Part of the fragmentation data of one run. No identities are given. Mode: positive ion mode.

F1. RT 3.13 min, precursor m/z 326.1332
strong (>30%): 297.0922 201.0994 178.0810 91.0555 180.0112 201.0370 306.0306 101.0609 319.1528 309.1271 190.0821 168.0641 137.0822 324.1512
medium (5-30%): 303.3055 202.0727 107.0024 307.1128 307.1677 323.9113 310.8490 178.9373

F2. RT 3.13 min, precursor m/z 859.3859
strong (>30%): 175.1091 357.1386 227.0747 418.2020 841.9452 486.1406 284.0915 207.1125 239.0811 557.2179 801.3095 187.0697 489.2776 201.1189 856.2691 209.0558 502.2705 850.3270 214.1229 308.1492 286.1061 120.0823

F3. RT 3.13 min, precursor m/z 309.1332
strong (>30%): 307.1116 189.0652 309.1319
medium (5-30%): 84.0411 261.1171 247.1032 174.0633 199.0366 191.0556 245.0197 291.1916

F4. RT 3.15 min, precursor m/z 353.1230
strong (>30%): 309.1246 160.0438 261.0170
medium (5-30%): 174.0587 128.0532 161.0467 263.1297 274.1015 175.0632 311.1135 115.0273 202.0976 273.0985 229.1387 215.0648 228.0455 310.1204 218.0514 309.9637
weak (<5%): 86.0069 101.0467 232.0854

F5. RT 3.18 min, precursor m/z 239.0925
strong (>30%): 163.1558 129.0634
medium (5-30%): 203.1047

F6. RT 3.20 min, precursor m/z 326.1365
strong (>30%): 201.1047 297.0971 173.0841 180.0159 92.0570 239.0764 91.0546 107.0016 113.0119 101.0630 319.1413 229.1228 231.0928
medium (5-30%): 128.0581 317.1237 206.0313 298.0934 247.1711 309.1396 319.0454 246.0282 157.1291

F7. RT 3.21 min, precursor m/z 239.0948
strong (>30%): 137.0670 221.1445 168.0415 195.1263

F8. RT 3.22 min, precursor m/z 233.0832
strong (>30%): 233.0801 217.1084 101.0623
medium (5-30%): 152.0816 173.0856 155.0767 188.1020

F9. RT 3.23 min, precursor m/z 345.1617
strong (>30%): 217.1115 327.1458
medium (5-30%): 173.0789 104.0691 178.0094 102.0593 155.0703 154.9813 211.0687 324.2061 328.1086 246.1225 163.1482

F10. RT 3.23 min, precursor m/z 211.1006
strong (>30%): 149.0625 174.9380 105.0290 185.0511
medium (5-30%): 195.0945 158.0148

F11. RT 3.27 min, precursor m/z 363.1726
strong (>30%): 217.1091 173.0805
medium (5-30%): 155.0704 345.1501 327.1458 199.0946 235.1166 174.0860 235.1604 316.0807 355.9128 111.0480 129.0523 218.1117 172.8771 291.1917
weak (<5%): 346.7882 175.0819 156.1100 236.1211 344.3858 315.0774

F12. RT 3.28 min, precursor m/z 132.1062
strong (>30%): 132.1028 113.9632
medium (5-30%): 86.0946

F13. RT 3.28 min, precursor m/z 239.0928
strong (>30%): 239.0918
medium (5-30%): 164.0627 221.1441 219.1159 221.1665

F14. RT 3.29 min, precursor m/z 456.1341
strong (>30%): 160.0431 297.0893
medium (5-30%): 176.0706 217.0624 161.0454 429.0307 454.1224 122.0341 257.0934 384.0514 261.0117 274.1259 346.0809 189.0690 345.0293 345.1732 183.1407 251.0833 279.0852 352.0554 317.0853 145.0460

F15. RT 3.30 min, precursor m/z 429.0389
strong (>30%): 429.0335 145.0488 355.0674
medium (5-30%): 256.1584 310.1290 202.1122 356.2071 411.0174 261.0208 335.0214 202.0755 209.0734 258.1853 347.0624 244.0909 356.0757 393.0247 342.2713 383.0923 319.0398 360.0215 363.0564

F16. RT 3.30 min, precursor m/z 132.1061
strong (>30%): 132.1046
medium (5-30%): 87.1016 86.0980

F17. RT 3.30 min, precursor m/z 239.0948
strong (>30%): 97.0665 137.1365 176.0948 192.0325

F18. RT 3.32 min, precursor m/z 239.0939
strong (>30%): 155.9757 175.1098 224.0563 226.0908
medium (5-30%): 179.1447

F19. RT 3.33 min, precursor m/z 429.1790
strong (>30%): 355.0696 390.0346 242.0967 257.0936 330.0577 215.0987 399.2372 216.1289 369.0632 301.1196 356.0602 235.0062
medium (5-30%): 273.0965 427.4180 317.1259 319.0432 198.0559 365.0177 375.7409

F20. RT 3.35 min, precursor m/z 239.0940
strong (>30%): 130.9672
medium (5-30%): 97.2651

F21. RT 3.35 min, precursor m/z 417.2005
strong (>30%): 372.1355 377.0460 201.0422
medium (5-30%): 373.1390 261.0150 224.0828 355.0579 379.8036 413.6875 355.1731 171.0316 271.0872 299.0819 219.0642 401.2339 305.0646 415.0895 415.1171 215.0736 246.8834

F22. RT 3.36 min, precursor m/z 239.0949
strong (>30%): 234.0319 216.0350 158.0100 127.1179
medium (5-30%): 217.1387 166.0393

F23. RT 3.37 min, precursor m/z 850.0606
strong (>30%): 808.0001
medium (5-30%): 355.0570 809.0115 411.0198 429.0243 261.0196 796.0253 332.9684 848.3047 212.1330 130.0694 377.0530 257.0914 624.2377 754.3875 230.9283 227.0632 356.0903 464.7742 157.0621 352.1777 173.0983

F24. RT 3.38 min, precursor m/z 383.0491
strong (>30%): 261.0239 355.0620 311.0425 383.0450 365.0201 257.1085 155.0050 193.1403 216.1185 354.1471 163.9911
medium (5-30%): 225.1114 273.0951 245.1450 227.0914 346.9958 239.0977 381.0066 327.0306 346.0406 317.0233 381.1757

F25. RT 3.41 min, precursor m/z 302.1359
strong (>30%): 257.0722 302.1319
medium (5-30%): 258.0753 193.1010 201.0432
weak (<5%): 191.0932

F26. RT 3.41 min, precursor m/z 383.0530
strong (>30%): 261.0223 355.0685 356.0611 347.0599 375.0600 244.0895
medium (5-30%): 275.0666 289.1074 313.0752 245.1508 383.0498 289.0368 177.1209 319.0493 294.0674 257.2283 173.1599 317.0454 273.0984 262.0213 312.0626 169.0744

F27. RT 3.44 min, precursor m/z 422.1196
strong (>30%): 251.0786 355.0640 197.0651 356.0684 217.1103 273.0735 261.0200 361.1151 383.1039 153.0036
medium (5-30%): 383.0347 179.0570 291.0898 283.8711 155.0757 207.0466 181.0432 275.0415 255.0597 269.0939 274.0665 356.1294

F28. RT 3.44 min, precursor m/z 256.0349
strong (>30%): 190.0472 182.0784 197.0547 244.0131 118.9732 134.9526 194.0844 182.0086 243.0171 128.9623 239.1505 173.0788
medium (5-30%): 244.0888 245.0258

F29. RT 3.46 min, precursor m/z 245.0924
strong (>30%): 181.0665 206.0171 209.1576 198.0025 229.1563
medium (5-30%): 232.0071 224.1737 166.0362 226.1852 170.0898 203.0945 214.8933 169.0896 182.0644

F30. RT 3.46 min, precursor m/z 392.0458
strong (>30%): 261.0237 273.0879 383.0347 363.0343 355.0797 227.0961
medium (5-30%): 355.0644 215.0793 243.0783 382.0169 153.0378 127.1535 327.0144 388.3782 345.0310 110.0328 230.1208 132.1077 348.9959 317.0581 152.0619 378.0252

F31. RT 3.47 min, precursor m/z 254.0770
strong (>30%): 181.0654 244.0239 243.0256 105.0742 189.0596 95.0156 204.9964 159.1139 215.0864 139.1132 182.0735
medium (5-30%): 190.0448 245.1116 239.0839 218.8639

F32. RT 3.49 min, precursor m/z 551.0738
strong (>30%): 355.0654 261.0237
medium (5-30%): 356.0738 411.0211 393.0001 329.0479 377.0568 429.0285 197.0595 508.4429 289.0422 262.0248 317.9969 357.0591 277.1534 215.0825 431.0500 431.0234 213.1660 345.0570 497.9246 525.9874

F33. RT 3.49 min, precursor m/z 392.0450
strong (>30%): 355.0622 261.0192 243.0826 273.0906 374.0512 245.0986 255.0879
medium (5-30%): 383.0518 357.0229 381.0115 227.0831 377.9983 291.8477 262.0461 306.0490 363.0331 275.0966 377.0671 141.0713 303.1964 181.0720 365.0852

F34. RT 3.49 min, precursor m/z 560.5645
strong (>30%): 355.0620
medium (5-30%): 261.0225 344.1806 392.0290 342.1821 215.0861 273.0876 263.0207 227.1003 520.3281 391.0484 371.0314 429.0327 555.8505 243.0715 209.1115 472.9838 198.0659 357.0795 274.0979 377.0082 528.9515

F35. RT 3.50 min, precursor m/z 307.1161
strong (>30%): 307.1117 189.0710 172.0428
medium (5-30%): 187.0912 263.1171 114.0367 261.1079 128.0559 143.0849 188.0921 289.1093 245.0195 91.0545 287.9839 246.0920 123.1163 218.0233 239.0715 178.1089 190.0671
weak (<5%): 201.0963 111.0854

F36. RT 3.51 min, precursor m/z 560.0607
strong (>30%): 356.0735 355.0711 273.0906 261.0244 385.0045 367.0567 344.1966 218.1425 189.0682 300.1045 551.0144 195.1118 267.1241 274.1014 429.9948 542.9405 427.2591 253.0928 269.9529
medium (5-30%): 331.0614 228.1055 245.1224

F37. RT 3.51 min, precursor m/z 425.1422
strong (>30%): 160.0423 425.1377
medium (5-30%): 220.0430 217.0615 266.1031 355.0727 172.0466 335.1134 160.0203 415.1913 120.0634 219.0805 98.0586 116.0732 161.1012 219.0673 114.0397 176.0891 242.0705 176.0656 367.0756 193.1258

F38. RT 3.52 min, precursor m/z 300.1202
strong (>30%): 191.0888 255.0541 185.0538
medium (5-30%): 203.0667 256.0629 131.0558 132.0567 183.0364 149.0069 184.0407 283.1509 296.0746 95.0884 177.0132 202.0441 127.0393 281.1303 167.0874 259.0237 263.1533 195.0757 298.1357

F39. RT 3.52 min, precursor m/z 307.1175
strong (>30%): 172.0458 189.0714 128.0537
medium (5-30%): 91.0572 187.0870 145.0844 114.0393 111.0901 94.0708 261.1074 156.0924 132.1038 263.1211 187.8572 154.0361 257.1122 264.8830 123.1152 231.1154 273.1325 143.1179 289.1100

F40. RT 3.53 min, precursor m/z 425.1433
strong (>30%): 160.0437 425.1377 217.0651 220.0422
medium (5-30%): 335.1035 266.1057 202.0379 248.0902 176.0723 336.1165 203.0818 161.0402
weak (<5%): 189.0733 249.1049 143.0481 267.1090 319.0980 317.0865 392.0321 379.1174 203.0374 159.0896

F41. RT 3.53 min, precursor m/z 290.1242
strong (>30%): 197.0636
medium (5-30%): 288.0737 255.0939 155.1071 245.0855 198.0623
weak (<5%): 236.7681

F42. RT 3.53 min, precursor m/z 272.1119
strong (>30%): 272.1080
medium (5-30%): 255.0821 262.0283 254.0865
weak (<5%): 160.0845 256.0863 227.0839 270.0790 162.0805 156.0115 244.1198

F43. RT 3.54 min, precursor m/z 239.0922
strong (>30%): 239.0938
medium (5-30%): 161.1005 140.0676 220.9087 193.1774 226.0731 156.9860

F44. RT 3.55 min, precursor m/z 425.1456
strong (>30%): 160.0432
medium (5-30%): 335.1043 217.0644 266.1070 220.0433 161.0475 218.0613 248.0919 336.1066 162.0361 176.0676 148.0580
weak (<5%): 114.0346

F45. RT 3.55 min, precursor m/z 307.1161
strong (>30%): 307.1119 189.0755 172.0488
medium (5-30%): 128.0547 114.0345 187.0923 263.1577 91.0599 111.1006 261.1111 154.0375 305.2102 224.0145 91.0503 298.0591 190.0749 218.0260 264.1254 255.0729 193.0860 298.9210 263.1302

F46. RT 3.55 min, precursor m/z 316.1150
strong (>30%): 316.1119 243.0570 271.0502 201.0459
medium (5-30%): 219.0565 244.0646 202.0511 165.0133 272.0637
weak (<5%): 124.1299 107.0740 186.0588 159.0271 245.9664 304.0394 224.1558 187.1148 294.9102 173.0516 183.0408

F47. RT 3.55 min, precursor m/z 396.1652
strong (>30%): 160.0432 335.1035 309.1337 189.0690
medium (5-30%): 307.1136 176.0768 187.0396 177.0934 162.0376 128.0530 303.0642 217.0983 263.1208 217.1507 217.0666 174.0626 215.0444 162.0803 277.0870 117.0577 216.1289 91.0539

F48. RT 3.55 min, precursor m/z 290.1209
strong (>30%): 288.2209 290.1224
medium (5-30%): 263.1491 229.1455 179.0114 255.0873 145.0481 197.0533 226.0729 220.0749 243.1600

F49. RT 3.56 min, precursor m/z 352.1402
strong (>30%): 176.0719 160.0421 128.0567
medium (5-30%): 271.0832 273.0932 161.0488 184.9883 289.0900 251.9524 179.1323 257.0926 162.0930 246.1336 261.0166 174.0637 317.2618 221.1480 121.0286 311.1298 177.0693 162.8883 274.0429

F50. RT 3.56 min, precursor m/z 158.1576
strong (>30%): 158.1548
medium (5-30%): 140.9610

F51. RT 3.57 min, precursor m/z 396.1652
strong (>30%): 160.0414 177.0744 309.1160
medium (5-30%): 307.1079 239.0875 247.1687 380.8105 253.1056 261.1068 223.1652 197.0810 187.0340 278.0871 260.1075 322.1513 263.0512 335.1096 125.0349 189.0657 377.0457 378.3365 332.0506

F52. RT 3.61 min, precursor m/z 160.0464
strong (>30%): 115.9613 114.0351 97.9696

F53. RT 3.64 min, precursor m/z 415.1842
strong (>30%): 370.1209 269.0721 168.0677
medium (5-30%): 325.0616 371.1225 203.0558 297.0725 379.0780 209.0883 169.0795 152.0679 270.0810 263.9727 232.0491 319.9090 326.0657 219.0896 391.2617 413.1495
weak (<5%): 222.2226 373.1687

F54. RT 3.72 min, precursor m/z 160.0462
strong (>30%): 160.0438 114.0376
medium (5-30%): 140.9677
weak (<5%): 99.9922 115.0392 115.9653

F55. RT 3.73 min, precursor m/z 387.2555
strong (>30%): 325.2135
medium (5-30%): 220.1671 326.2161 177.1649 106.0514 282.2165 369.2430
weak (<5%): 327.2131 147.0746

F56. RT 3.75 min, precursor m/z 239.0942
strong (>30%): 239.0912
medium (5-30%): 145.1042 167.1055 220.9051 185.8852 193.0820 210.9226 221.1922 179.0053 201.8723 115.0564 81.8857

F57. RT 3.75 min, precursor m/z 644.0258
strong (>30%): 644.0181 557.3392
medium (5-30%): 501.7540 171.1154 641.3879 216.1057 473.9333 199.0739 245.9614 408.7350 372.1311 316.1555 485.7518 478.7797 525.1317 549.9236 168.1127 257.0683 403.0915 586.8284 404.8381 430.1635

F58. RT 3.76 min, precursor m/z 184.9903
strong (>30%): 114.9555 143.9595 163.1181 140.9918 116.9562 161.9650 159.9699 143.9923 167.1505 115.9652
medium (5-30%): 133.9744 132.9662 145.9553 127.0924 161.1016
weak (<5%): 165.9686

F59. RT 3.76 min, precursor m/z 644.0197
strong (>30%): 186.1704 185.0580 370.7650 396.2319 562.0222 381.0232 458.1930 571.3317 308.1678 439.2838 198.9074 516.3286 216.1196 381.7784 580.9974 618.9258 443.1648 628.3242 596.2513 421.9792 553.7957
medium (5-30%): 532.1293

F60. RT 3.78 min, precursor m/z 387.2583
strong (>30%): 325.2134 220.1715
medium (5-30%): 177.1621 282.2070 334.2329 193.1379 283.2201 368.0188 313.0905 196.9447 275.0284 115.9716 95.0853 326.2261 203.1399 252.9345 332.9799 250.0423 371.1464 289.0398 193.0094
weak (<5%): 325.7726

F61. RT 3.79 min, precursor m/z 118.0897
strong (>30%): 118.0887
medium (5-30%): 76.0449

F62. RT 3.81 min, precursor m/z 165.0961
strong (>30%): 121.1009 165.0943 147.0800
medium (5-30%): 105.0737 119.1408 122.1014 121.9664 123.0809

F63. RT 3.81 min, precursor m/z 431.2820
strong (>30%): 325.2137 220.1689 431.2768 369.2420
medium (5-30%): 370.2500 326.2168 95.0858 107.0713 106.0510 160.0509 327.2160 123.1109 298.1287 356.3994 413.2712
weak (<5%): 91.0603 124.0849 240.0748 122.1054 108.0728 394.8035 214.0215

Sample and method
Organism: Homo sapiens
MS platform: maXis
Study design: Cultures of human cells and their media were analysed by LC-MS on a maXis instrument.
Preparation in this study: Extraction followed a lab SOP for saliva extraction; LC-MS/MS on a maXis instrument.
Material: cell culture
Method: maXis
Data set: Human cell cultures
Tags: cell cultures, media
Repository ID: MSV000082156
